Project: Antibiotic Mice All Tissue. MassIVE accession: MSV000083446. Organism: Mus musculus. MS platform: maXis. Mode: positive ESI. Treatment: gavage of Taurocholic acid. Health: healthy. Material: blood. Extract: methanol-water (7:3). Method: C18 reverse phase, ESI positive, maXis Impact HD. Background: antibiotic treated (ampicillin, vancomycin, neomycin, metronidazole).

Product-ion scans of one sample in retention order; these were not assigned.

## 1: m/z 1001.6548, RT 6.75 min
m/z|Height
184.0731|981
339.2869|110
462.2983|45
480.3089|134
481.3178|39
520.3403|104
521.3442|44
522.3553|1000
523.3577|240
524.3667|71

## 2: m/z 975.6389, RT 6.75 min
m/z|Height
87.1032|33
104.1066|107
130.0458|27
184.0706|170
496.3401|1000
497.3441|236
498.3504|42
518.3247|37
522.3528|35
540.3571|37

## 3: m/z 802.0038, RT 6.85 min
m/z|Height
104.1067|1000
184.0728|408
199.1852|37
504.3400|57
522.3567|125
523.3453|62
536.3772|35
544.2909|40
544.3369|246
799.5693|40

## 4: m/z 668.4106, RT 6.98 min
m/z|Height
184.0726|1000
185.0737|119
313.2716|48
343.2281|55
344.2250|187
349.2362|98
357.1445|50
616.1697|53
619.3769|49
622.0607|53

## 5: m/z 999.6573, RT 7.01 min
m/z|Height
341.1794|116
359.1880|1000
360.1949|316
377.1986|642
378.2039|186
643.4111|94
661.4139|217
662.4164|81
679.4290|308
680.4323|172

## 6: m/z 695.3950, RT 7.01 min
m/z|Height
184.0707|110
201.0229|50
356.1512|155
357.1511|1000
358.1543|270
359.1553|213
360.1550|69
374.1659|55
375.1633|157
376.1576|66

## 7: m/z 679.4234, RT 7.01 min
m/z|Height
86.0992|45
184.0706|518
185.0718|65
341.1773|583
342.1833|60
359.1876|1000
360.1937|279
361.1871|42
377.1999|361
378.2001|44

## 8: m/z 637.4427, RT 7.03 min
m/z|Height
119.0914|90
124.1163|59
165.0911|176
184.0736|1000
185.0718|112
203.1795|54
317.0881|66
317.2092|735
318.2101|223
343.2220|187

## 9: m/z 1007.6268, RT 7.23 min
m/z|Height
184.0728|1000
341.3026|149
342.3058|76
464.3093|82
482.3203|277
506.3616|64
522.3470|67
524.3686|967
525.3741|246
526.3745|64

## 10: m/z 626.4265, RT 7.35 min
m/z|Height
141.0173|135
151.0748|1000
175.0686|117
184.0718|921
185.0752|138
191.1069|107
205.0816|113
247.0964|84
541.0323|84
623.0291|425

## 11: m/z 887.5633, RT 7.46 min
m/z|Height
104.1041|142
110.0709|73
184.0732|1000
185.0842|98
199.0845|78
341.3069|115
483.2109|70
546.3535|65
627.5325|250
629.5553|94

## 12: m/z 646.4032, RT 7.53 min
m/z|Height
184.0715|612
185.0789|75
199.0208|216
262.0480|32
451.3513|31
469.2653|41
469.3625|1000
470.3712|112
471.3615|32
500.3246|32

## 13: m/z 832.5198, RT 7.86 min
m/z|Height
86.0933|33
91.0548|33
135.1131|29
146.9820|30
184.0729|1000
185.0753|102
647.4985|141
648.5132|36
649.4932|45
771.5128|28

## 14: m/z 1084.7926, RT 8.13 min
m/z|Height
146.9825|24
697.4753|110
698.4752|35
756.5453|1000
757.5486|475
758.5556|95

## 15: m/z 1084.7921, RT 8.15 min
m/z|Height
184.0704|45
697.4695|121
698.4859|68
756.4694|52
756.5502|1000
757.4886|24
757.5580|400
758.5538|135
759.5406|25

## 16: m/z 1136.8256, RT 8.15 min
m/z|Height
146.9845|76
184.0733|76
749.4988|71
749.5412|47
804.5476|87
805.5573|63
808.5051|42
808.5771|1000
809.5772|497
810.5845|104

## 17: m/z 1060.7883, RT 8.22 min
m/z|Height
146.9808|26
697.4771|116
698.4766|32
756.5491|1000
757.5535|438
758.5582|89

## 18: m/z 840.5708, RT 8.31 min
m/z|Height
184.0729|1000
185.0774|67
655.4893|85
657.5052|279
658.5038|75
779.4877|126
781.4955|273
782.4990|115
838.5547|95
840.5659|216

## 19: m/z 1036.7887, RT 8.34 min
m/z|Height
86.0921|33
146.9829|57
184.0730|69
573.4740|48
697.4781|115
698.4725|44
756.5507|1000
757.5566|499
758.5598|81
759.5667|46

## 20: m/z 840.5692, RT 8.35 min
m/z|Height
184.0728|1000
655.4923|96
657.5051|135
658.5204|100
779.4743|54
780.4904|67
781.4969|167
782.4978|107
838.5677|66
840.5754|129

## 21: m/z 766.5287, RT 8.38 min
m/z|Height
95.0852|80
184.0724|697
185.0771|127
239.2353|87
313.2712|128
354.2813|83
623.5037|1000
624.4993|505
625.5059|138
626.5213|90

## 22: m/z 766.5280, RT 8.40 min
m/z|Height
131.0866|55
143.0827|59
184.0731|1000
185.0753|256
186.0786|130
239.2386|77
313.2712|166
623.5007|853
624.5040|422
625.5134|156

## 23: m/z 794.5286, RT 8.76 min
m/z|Height
184.0735|1000
185.0784|88
611.4647|191
612.4691|65
649.5132|131
650.5246|229
651.5214|83
735.4605|175
736.4645|60
794.5386|58

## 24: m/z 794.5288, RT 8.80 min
m/z|Height
184.0730|1000
611.4646|779
612.4655|315
613.4731|143
649.5193|252
650.5222|269
735.4549|884
736.4601|347
737.4723|179
794.5285|429

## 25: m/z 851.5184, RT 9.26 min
m/z|Height
184.0736|1000
268.0031|126
283.9984|430
284.9912|45
285.9949|45
305.9688|68
549.4685|58
551.4999|65
671.5068|43
783.5437|55

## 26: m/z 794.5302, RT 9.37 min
m/z|Height
146.9841|25
184.0732|1000
185.0773|89
611.4658|149
612.4612|49
651.5305|86
735.4533|132
736.4558|54
737.4688|46
794.5293|34

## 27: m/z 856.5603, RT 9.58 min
m/z|Height
81.0710|69
119.0728|67
131.0831|65
184.0718|1000
207.9944|65
236.0788|64
284.0030|206
305.9820|200
626.5154|67
854.4406|78

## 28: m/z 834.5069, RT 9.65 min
m/z|Height
184.0726|1000
189.1643|66
268.0073|72
284.0050|139
285.0114|63
322.0164|70
551.4977|61
647.5059|112
648.5011|64
649.5261|90

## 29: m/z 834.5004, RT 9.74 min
m/z|Height
184.0716|1000
185.0714|69
268.0044|100
284.0002|206
285.0097|56
551.4965|45
647.4998|61
649.5082|66
650.5203|47
651.5374|45

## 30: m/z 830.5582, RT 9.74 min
m/z|Height
184.0740|1000
185.0719|51
207.9954|106
267.9877|39
283.9939|117
551.5250|47
646.4877|39
647.5080|46
648.4932|48
828.5558|60

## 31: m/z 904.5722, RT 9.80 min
m/z|Height
184.0733|418
268.0040|584
275.1974|137
283.9995|1000
284.9997|223
293.2139|215
305.9771|201
322.0130|221
603.5485|217
627.5244|149

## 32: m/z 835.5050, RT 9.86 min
m/z|Height
184.0462|125
184.0729|1000
185.0760|103
267.9993|143
283.9982|266
322.0309|76
361.2744|67
648.5161|65
649.5194|127
650.5276|88

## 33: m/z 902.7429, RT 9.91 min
m/z|Height
184.0727|440
268.0100|394
269.0035|163
284.0010|1000
285.0010|277
293.2120|327
603.5237|216
604.5431|131
627.5355|218
631.4907|127

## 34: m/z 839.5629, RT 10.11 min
m/z|Height
121.1071|70
146.9834|82
184.0723|1000
185.0783|95
215.9447|94
218.1297|77
551.4788|76
605.5794|69
652.5121|72
780.4796|102

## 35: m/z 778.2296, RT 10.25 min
m/z|Height
184.0730|1000
223.0600|104
285.0126|125
299.0625|309
355.0670|336
356.0641|112
357.0638|132
360.0335|126
386.2726|105
429.0901|199

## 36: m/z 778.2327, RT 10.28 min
m/z|Height
184.0735|1000
185.0830|98
297.0838|101
299.0543|146
301.0611|82
355.0679|174
356.0690|157
357.0678|128
359.0279|135
385.2694|92

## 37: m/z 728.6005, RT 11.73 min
m/z|Height
184.0723|332
264.2649|74
265.2721|130
333.2120|51
552.3285|69
685.3503|103
685.4366|1000
685.5593|68
686.4361|423
687.4219|167

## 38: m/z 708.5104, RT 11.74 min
m/z|Height
369.3535|97
495.2689|911
496.2704|277
551.3328|1000
552.3329|341
607.3931|950
608.4021|395
609.4064|105
663.4556|786
664.4607|311

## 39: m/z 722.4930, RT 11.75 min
m/z|Height
495.2034|131
495.2661|821
496.2650|213
551.3283|1000
552.3286|407
607.3911|909
608.3976|555
663.4561|473
664.4626|251
685.4363|641

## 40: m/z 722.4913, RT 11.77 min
m/z|Height
439.2003|103
495.2662|636
496.2696|181
551.3271|1000
552.3286|394
607.3882|828
608.3956|257
663.4521|552
664.4548|302
685.4337|636

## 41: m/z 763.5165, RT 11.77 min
m/z|Height
101.0449|31
101.0703|529
102.0738|70
164.0107|33
184.0733|1000
185.0826|120
361.2701|32
551.3403|40
663.4706|31
664.4625|58

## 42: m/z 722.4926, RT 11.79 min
m/z|Height
439.2037|99
495.2655|890
496.2706|317
551.3286|1000
552.3320|375
607.3911|730
608.3945|414
663.4526|409
664.4564|222
685.4366|552

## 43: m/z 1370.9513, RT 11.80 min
m/z|Height
663.4569|167
664.4468|76
708.3953|91
708.5087|1000
709.4495|40
709.5141|327
710.5150|216

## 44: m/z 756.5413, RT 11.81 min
m/z|Height
93.0505|51
94.0633|286
98.0679|68
146.9802|290
184.0724|1000
551.3176|140
551.5189|75
573.4807|83
608.3986|107
663.4471|51

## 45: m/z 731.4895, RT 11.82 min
m/z|Height
184.0735|1000
185.0684|51
250.8667|44
333.2081|81
609.3984|59
686.4321|169
687.4322|104
688.4164|46

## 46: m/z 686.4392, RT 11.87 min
m/z|Height
109.1080|110
123.1201|141
140.9037|91
280.8252|98
280.8536|116
317.2039|836
318.2111|396
383.3842|86
666.4531|88
686.4386|1000

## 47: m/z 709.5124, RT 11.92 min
m/z|Height
277.2163|158
295.2285|152
296.2312|94
369.2977|92
369.3504|1000
370.3535|287
551.3326|112
607.3912|362
663.4550|521
664.4598|299

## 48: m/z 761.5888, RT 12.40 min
m/z|Height
104.1071|41
184.0737|1000
185.0778|161
350.9502|43
641.5167|38
701.5319|33
703.5626|103
759.5565|49

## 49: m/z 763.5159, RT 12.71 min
m/z|Height
125.0010|54
184.0735|1000
185.0835|70
335.2246|148
625.5212|54
703.5593|112
704.5701|76
705.5833|68
707.5794|51

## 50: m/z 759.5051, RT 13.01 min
m/z|Height
80.9447|63
146.9823|62
184.0468|57
184.0732|1000
185.0819|78
333.2038|161
574.4860|51
697.4865|42
701.5502|138
702.5560|65

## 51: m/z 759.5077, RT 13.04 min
m/z|Height
146.9830|77
147.9879|35
184.0732|1000
186.0782|41
333.2075|107
573.4814|65
701.5485|179
702.5489|88
703.4951|41
703.5634|62

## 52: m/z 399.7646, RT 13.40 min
m/z|Height
115.9597|161
124.9975|116
131.9736|103
184.0733|1000
255.9998|486
319.1975|124
321.2097|119
331.2154|116
337.2034|212
339.2111|202

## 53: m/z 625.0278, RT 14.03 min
m/z|Height
393.9611|50
413.9658|43
415.9640|39
455.9785|47
475.9820|49
477.9772|60
539.9919|161
558.0062|57
622.0146|1000
623.0194|251
